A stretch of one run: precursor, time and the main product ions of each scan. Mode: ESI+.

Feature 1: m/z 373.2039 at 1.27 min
#mz | rel. int.
130.050 | 22
130.089 | 10
132.084 | 10
146.094 | 9
174.088 | 10
175.120 | 9
187.112 | 14
193.096 | 12
197.100 | 13
199.181 | 17
225.134 | 10
236.140 | 9
240.133 | 9
312.135 | 10
324.169 | 9
355.198 | 18
371.191 | 40
373.208 | 100

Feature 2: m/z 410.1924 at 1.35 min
#mz | rel. int.
102.053 | 21
130.086 | 20
136.075 | 100
155.085 | 20
159.077 | 21
165.055 | 20
167.078 | 25
198.126 | 18
201.125 | 24
202.126 | 22
226.105 | 20
240.117 | 20
241.105 | 19
247.109 | 28
295.095 | 20
295.134 | 18
408.193 | 19
410.195 | 32

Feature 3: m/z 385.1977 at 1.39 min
#mz | rel. int.
107.061 | 6
129.102 | 6
146.092 | 10
148.077 | 6
156.078 | 6
166.087 | 7
171.148 | 5
191.118 | 32
192.122 | 6
237.124 | 75
238.125 | 10
257.128 | 6
293.186 | 8
297.151 | 6
339.192 | 83
340.194 | 16
383.192 | 6
385.197 | 100

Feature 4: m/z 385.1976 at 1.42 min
#mz | rel. int.
110.071 | 5
129.102 | 5
148.114 | 6
191.117 | 28
192.124 | 7
197.101 | 4
234.066 | 4
237.124 | 62
238.126 | 7
260.065 | 4
287.141 | 4
293.185 | 10
328.230 | 4
339.192 | 81
340.194 | 16
341.204 | 4
367.189 | 5
385.198 | 100

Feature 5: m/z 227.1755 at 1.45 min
#mz | rel. int.
97.970 | 21
116.069 | 23
126.056 | 31
128.060 | 14
134.097 | 100
135.065 | 15
135.099 | 54
137.061 | 27
152.025 | 14
161.109 | 54
162.110 | 14
181.069 | 14
181.108 | 15
182.088 | 14
183.089 | 22
203.028 | 14
210.077 | 30
225.159 | 14

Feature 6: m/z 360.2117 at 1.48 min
#mz | rel. int.
116.069 | 43
135.064 | 45
136.078 | 53
150.090 | 43
168.009 | 43
169.100 | 50
170.079 | 41
176.072 | 47
181.095 | 62
183.119 | 41
187.076 | 44
192.105 | 47
200.129 | 100
240.079 | 54
269.115 | 48
297.124 | 47
307.163 | 51
342.139 | 43

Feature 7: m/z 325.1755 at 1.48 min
#mz | rel. int.
101.062 | 31
120.081 | 45
125.070 | 39
130.086 | 31
136.076 | 29
145.073 | 25
151.070 | 32
164.074 | 27
180.110 | 35
207.115 | 44
209.090 | 28
210.112 | 27
225.124 | 68
253.082 | 27
279.166 | 35
282.184 | 28
323.191 | 32
325.174 | 100

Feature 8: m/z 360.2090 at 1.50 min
#mz | rel. int.
108.080 | 43
110.070 | 47
116.072 | 54
129.105 | 78
132.084 | 53
146.092 | 48
185.053 | 44
186.112 | 57
199.182 | 98
200.128 | 100
215.080 | 43
227.109 | 49
227.174 | 48
243.113 | 43
247.127 | 72
255.117 | 43
268.129 | 43
358.168 | 44

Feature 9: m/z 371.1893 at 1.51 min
#mz | rel. int.
130.086 | 15
134.096 | 17
146.094 | 20
166.091 | 13
177.129 | 14
187.107 | 26
195.072 | 14
195.113 | 16
229.156 | 14
259.113 | 16
261.161 | 19
307.161 | 17
313.133 | 14
323.197 | 15
327.191 | 21
355.199 | 23
369.147 | 15
371.194 | 100

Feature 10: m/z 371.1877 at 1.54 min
#mz | rel. int.
110.060 | 19
129.104 | 22
146.092 | 25
152.073 | 19
164.079 | 25
177.101 | 17
185.089 | 17
197.094 | 19
218.096 | 25
225.122 | 17
261.148 | 23
271.155 | 19
307.171 | 20
323.197 | 32
355.200 | 24
369.167 | 19
369.199 | 44
371.190 | 100

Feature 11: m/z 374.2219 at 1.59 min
#mz | rel. int.
120.082 | 53
129.103 | 100
130.086 | 43
130.104 | 39
136.075 | 46
144.101 | 42
146.093 | 69
155.043 | 48
155.078 | 41
192.101 | 40
199.089 | 39
199.179 | 45
202.099 | 46
210.112 | 39
212.111 | 42
230.143 | 39
256.131 | 62
372.142 | 51

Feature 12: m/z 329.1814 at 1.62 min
#mz | rel. int.
110.070 | 23
116.072 | 21
133.085 | 17
136.040 | 15
137.071 | 14
140.019 | 18
164.085 | 17
166.097 | 15
182.089 | 16
183.119 | 18
187.146 | 40
212.104 | 17
239.175 | 23
281.998 | 19
283.175 | 18
285.177 | 30
327.192 | 16
329.181 | 100

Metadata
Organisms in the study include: Homo sapiens, Rattus norvegicus
Acquired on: maXis
Preparation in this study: Stool extracts, C18 reversed-phase UHPLC, Bruker maXis Impact QTOF, positive polarity LC-MS/MS.
Method: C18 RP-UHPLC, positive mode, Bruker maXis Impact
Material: stool
Title: Global Stool Dataset - C18-LC-MS/MS Positive polarity
